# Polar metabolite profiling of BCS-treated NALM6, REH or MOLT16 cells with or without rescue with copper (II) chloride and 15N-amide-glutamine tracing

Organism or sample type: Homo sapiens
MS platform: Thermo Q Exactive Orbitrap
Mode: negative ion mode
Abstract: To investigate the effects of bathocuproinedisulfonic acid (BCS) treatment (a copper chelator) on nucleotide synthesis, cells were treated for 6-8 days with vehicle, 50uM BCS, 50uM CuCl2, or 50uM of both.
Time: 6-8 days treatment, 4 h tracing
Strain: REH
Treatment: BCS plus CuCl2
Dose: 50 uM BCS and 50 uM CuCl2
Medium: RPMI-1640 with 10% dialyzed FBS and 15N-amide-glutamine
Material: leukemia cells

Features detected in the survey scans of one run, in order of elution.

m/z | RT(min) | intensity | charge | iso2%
408.884 | 19.16 | 3.5e5 | - | -
228.840 | 19.16 | 3.1e5 | - | -
878.710 | 19.16 | 3.0e5 | - | -
246.943 | 19.16 | 2.7e5 | - | -
661.451 | 19.16 | 2.4e5 | - | -
354.860 | 19.16 | 2.1e5 | - | -
294.768 | 19.16 | 1.9e5 | - | -
439.863 | 19.16 | 1.6e5 | - | -
368.384 | 19.18 | 2.7e6 | 1 | -
162.969 | 19.18 | 8.6e5 | - | -
190.945 | 19.18 | 7.3e5 | - | -
686.778 | 19.18 | 5.4e5 | - | -
294.890 | 19.18 | 3.8e5 | - | -
895.703 | 19.18 | 3.6e5 | - | -
838.391 | 19.18 | 3.4e5 | - | -
984.174 | 19.18 | 3.1e5 | - | -
803.070 | 19.18 | 3.1e5 | - | -
100.002 | 19.18 | 2.7e5 | - | -
306.922 | 19.18 | 2.4e5 | - | -
228.843 | 19.18 | 2.0e5 | - | -
860.047 | 19.21 | 9.3e5 | - | -
163.017 | 19.21 | 4.0e5 | - | -
719.095 | 19.21 | 1.9e5 | - | -
608.791 | 19.21 | 1.9e5 | - | -
70.313 | 19.21 | 1.7e5 | - | -
813.735 | 19.23 | 3.2e5 | - | -
732.761 | 19.23 | 2.0e5 | - | -
168.963 | 19.26 | 2.8e5 | - | -
124.003 | 19.28 | 3.7e5 | - | -
478.858 | 19.30 | 1.9e5 | - | -
122.965 | 19.33 | 2.6e5 | - | -
188.931 | 19.33 | 2.6e5 | - | -
838.391 | 19.35 | 2.2e5 | - | -
767.748 | 19.35 | 1.9e5 | - | -
790.074 | 19.35 | 1.6e5 | - | -
188.950 | 19.38 | 2.9e5 | - | -
860.382 | 19.38 | 2.4e5 | - | -
188.932 | 19.38 | 1.9e5 | - | -
200.959 | 19.38 | 1.9e5 | - | -
124.003 | 19.40 | 3.1e5 | - | -
873.712 | 19.40 | 1.6e5 | - | -
99.009 | 19.45 | 3.2e5 | - | -
162.969 | 19.50 | 2.3e5 | - | -
726.749 | 19.55 | 3.3e5 | - | -
852.711 | 19.55 | 2.2e5 | - | -
693.763 | 19.57 | 3.0e5 | 1 | -
746.746 | 19.57 | 2.8e5 | - | -
779.731 | 19.57 | 2.6e5 | - | -
799.728 | 19.57 | 2.2e5 | 1 | -
832.713 | 19.57 | 1.8e5 | - | -
673.767 | 19.59 | 3.1e5 | 1 | -
640.781 | 19.59 | 2.9e5 | - | -
587.799 | 19.59 | 2.2e5 | - | -
375.870 | 19.60 | 4.5e5 | 1 | -
620.785 | 19.60 | 3.5e5 | 1 | -
408.856 | 19.62 | 5.5e5 | 1 | -
567.803 | 19.62 | 1.7e5 | - | -
355.874 | 19.62 | 4.5e5 | 1 | -
840.700 | 19.62 | 4.2e5 | 1 | -
734.736 | 19.62 | 3.2e5 | 1 | -
946.665 | 19.62 | 2.6e5 | 1 | -
562.800 | 19.62 | 2.5e5 | - | -
681.754 | 19.62 | 2.1e5 | 1 | -
701.750 | 19.62 | 1.9e5 | - | -
754.731 | 19.62 | 1.7e5 | - | -
628.772 | 19.64 | 5.0e5 | 1 | 5
648.768 | 19.64 | 2.0e5 | 1 | -
456.835 | 19.65 | 6.8e5 | 1 | -
522.807 | 19.65 | 4.5e5 | 1 | 8
856.674 | 19.65 | 2.5e5 | - | -
636.759 | 19.65 | 1.7e5 | 1 | -
689.741 | 19.65 | 1.7e5 | 1 | -
416.843 | 19.67 | 1.4e6 | 1 | 6
350.871 | 19.67 | 1.3e6 | 1 | 6
363.861 | 19.67 | 2.1e5 | - | -
383.857 | 19.67 | 1.8e5 | 1 | -
310.878 | 19.67 | 1.8e6 | 1 | 7
644.746 | 19.67 | 3.0e5 | 1 | 14
750.710 | 19.67 | 2.3e5 | - | -
578.774 | 19.69 | 1.8e5 | 1 | 21
244.906 | 19.70 | 2.7e6 | 1 | 7
472.809 | 19.70 | 4.5e5 | 1 | 15
424.830 | 19.70 | 3.2e5 | 1 | -
538.781 | 19.72 | 3.2e5 | 1 | -
432.817 | 19.72 | 1.0e6 | 1 | 12
660.720 | 19.72 | 2.1e5 | 1 | 16
366.845 | 19.74 | 9.1e5 | 1 | 15
554.755 | 19.75 | 3.0e5 | 1 | 23
676.694 | 19.75 | 1.9e5 | 1 | 22
448.791 | 19.77 | 7.2e5 | 1 | -
488.783 | 19.77 | 3.5e5 | - | -
99.009 | 19.80 | 3.2e5 | - | -
570.729 | 19.80 | 2.6e5 | - | -
89.025 | 19.85 | 5.2e5 | - | -
95.986 | 19.88 | 1.7e6 | - | -
